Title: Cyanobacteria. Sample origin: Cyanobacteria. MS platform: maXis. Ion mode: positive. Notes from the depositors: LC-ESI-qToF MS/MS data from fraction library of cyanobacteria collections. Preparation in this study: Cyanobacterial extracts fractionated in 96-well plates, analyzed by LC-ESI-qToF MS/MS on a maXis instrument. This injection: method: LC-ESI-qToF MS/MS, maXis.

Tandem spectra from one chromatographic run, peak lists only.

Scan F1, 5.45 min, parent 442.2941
427.3027|1.000, 315.1790|0.669, 428.3075|0.294, 419.1717|0.150, 133.0846|0.119, 277.2124|0.110, 372.1630|0.103, 316.1787|0.095, 165.0922|0.079, 371.1623|0.079, 121.0657|0.077, 278.2146|0.072, 191.1106|0.068, 321.2351|0.067, 401.1614|0.067, 185.0360|0.066, 247.1875|0.066, 437.1789|0.063, 253.1392|0.062, 381.1210|0.062, 166.0954|0.061, 349.1751|0.061

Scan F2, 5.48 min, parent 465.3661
419.1757|1.000, 401.1616|0.974, 365.1453|0.837, 383.1575|0.743, 440.1485|0.534, 424.1783|0.502, 255.1420|0.466, 442.1903|0.466, 443.1906|0.419, 458.1819|0.387, 256.1562|0.330, 426.1694|0.319, 460.1667|0.314, 410.1696|0.298, 420.2132|0.298, 49.9530|0.288, 420.1649|0.288, 171.0483|0.283, 152.0662|0.277, 421.1740|0.267, 425.1939|0.262, 277.0941|0.256

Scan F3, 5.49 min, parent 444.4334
427.3044|1.000, 315.1789|0.741, 428.3051|0.273, 383.1569|0.198, 316.1830|0.143, 419.1771|0.142, 365.1443|0.136, 277.2128|0.123, 401.1649|0.097, 233.1910|0.084, 177.1091|0.078, 209.1178|0.076, 133.0837|0.075, 442.2010|0.070, 271.1541|0.068, 217.1720|0.061, 429.3117|0.059, 121.0638|0.057, 227.1300|0.057, 147.0809|0.052, 420.1808|0.052, 317.1828|0.051

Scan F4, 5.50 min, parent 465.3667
383.1553|1.000, 424.1819|0.683, 401.1624|0.675, 365.1422|0.518, 442.2007|0.439, 458.1884|0.396, 419.1693|0.388, 366.1506|0.325, 460.2030|0.314, 402.1681|0.278, 406.1711|0.259, 422.1569|0.251, 420.1781|0.239, 422.3128|0.231, 149.0630|0.224, 451.2885|0.224, 235.2100|0.220, 439.2542|0.220, 410.6819|0.212, 463.3203|0.208, 403.1614|0.204, 255.1430|0.200

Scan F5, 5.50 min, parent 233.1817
220.1209|1.000, 145.0154|0.531, 135.0338|0.377, 221.1278|0.358, 100.9936|0.333, 193.1631|0.333, 206.1006|0.309, 159.0802|0.290, 135.0800|0.284, 211.2432|0.284, 229.1337|0.278, 211.1116|0.266, 163.0299|0.259, 230.0655|0.228, 165.0893|0.216, 189.0451|0.216, 207.0528|0.216

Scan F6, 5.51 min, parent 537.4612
425.2181|1.000, 507.7920|0.912, 186.0908|0.868, 229.1277|0.838, 507.5005|0.794, 200.1168|0.721, 223.1697|0.721, 373.2032|0.721, 433.3601|0.721, 479.2458|0.706, 430.1350|0.677, 442.2162|0.662, 530.2543|0.647, 226.1763|0.632, 293.1918|0.632, 375.7254|0.632, 518.2849|0.632, 244.7661|0.618, 420.1849|0.618, 513.2414|0.618, 98.0647|0.603, 237.1489|0.603

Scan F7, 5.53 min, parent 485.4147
383.1547|1.000, 401.1669|0.802, 419.1753|0.777, 442.1909|0.736, 424.1782|0.462, 471.3297|0.405, 365.1452|0.402, 406.1715|0.348, 371.1585|0.343, 334.2236|0.339, 472.3295|0.329, 414.7597|0.257, 359.2089|0.225, 233.1864|0.182, 443.1933|0.182, 277.2108|0.170, 402.1718|0.168, 415.2600|0.157, 482.3089|0.154, 426.1748|0.143, 407.1888|0.137, 466.2722|0.130

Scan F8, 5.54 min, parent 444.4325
427.3057|1.000, 401.1635|0.948, 315.1776|0.620, 419.1742|0.554, 383.1515|0.553, 365.1459|0.444, 437.1888|0.270, 316.1782|0.194, 133.0972|0.186, 428.3075|0.169, 233.1874|0.167, 424.1854|0.158, 384.1583|0.146, 402.1698|0.141, 420.1776|0.136, 410.1635|0.134, 334.1185|0.127, 406.1668|0.124, 405.1820|0.112, 314.1652|0.103, 442.1914|0.100, 126.0676|0.098

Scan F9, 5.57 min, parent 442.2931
427.3048|1.000, 315.1811|0.889, 428.3076|0.244, 371.1593|0.232, 233.1881|0.230, 424.1845|0.164, 316.1806|0.147, 133.0833|0.137, 365.1463|0.135, 277.2237|0.121, 401.1678|0.121, 419.1735|0.119, 406.1726|0.114, 340.2245|0.109, 439.2794|0.097, 404.2551|0.095, 166.0573|0.092, 394.6622|0.090, 60.9046|0.088, 225.1510|0.086, 66.9652|0.083, 148.0855|0.078

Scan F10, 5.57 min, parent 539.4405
537.3375|1.000, 497.1581|0.130, 261.0558|0.116, 135.0963|0.105, 348.1768|0.105, 482.1036|0.103, 148.1122|0.097, 537.4001|0.090, 461.2051|0.088, 198.0615|0.086, 199.0940|0.086, 493.1772|0.086, 507.2901|0.082, 522.6752|0.082, 419.1782|0.080, 504.2653|0.080, 536.3170|0.080, 466.0254|0.078, 537.5747|0.078, 384.1542|0.074, 498.4950|0.074, 502.1801|0.074

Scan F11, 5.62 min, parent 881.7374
135.0083|1.000, 497.2466|0.925, 584.3469|0.880, 174.0965|0.776, 256.1659|0.776, 545.3630|0.761, 552.8144|0.716, 572.7162|0.716, 270.2471|0.702, 406.7514|0.686, 243.9449|0.656, 833.0272|0.656, 215.0227|0.641, 716.3648|0.641, 252.0390|0.626, 250.1376|0.612, 198.0699|0.597, 372.1620|0.597, 382.0118|0.597, 448.2752|0.597, 226.9521|0.582, 374.1571|0.582

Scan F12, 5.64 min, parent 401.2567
399.2502|1.000, 188.0494|0.921, 383.1872|0.772, 346.1669|0.673, 383.1550|0.584, 167.0896|0.535, 155.0649|0.515, 217.0349|0.515, 399.1855|0.515, 205.0888|0.505, 384.2565|0.475, 238.1793|0.456, 159.1153|0.446, 271.1463|0.446, 384.1655|0.446, 211.0366|0.426, 383.2378|0.426, 386.0517|0.426, 186.1450|0.416, 326.2935|0.416, 365.1455|0.416, 186.0337|0.406
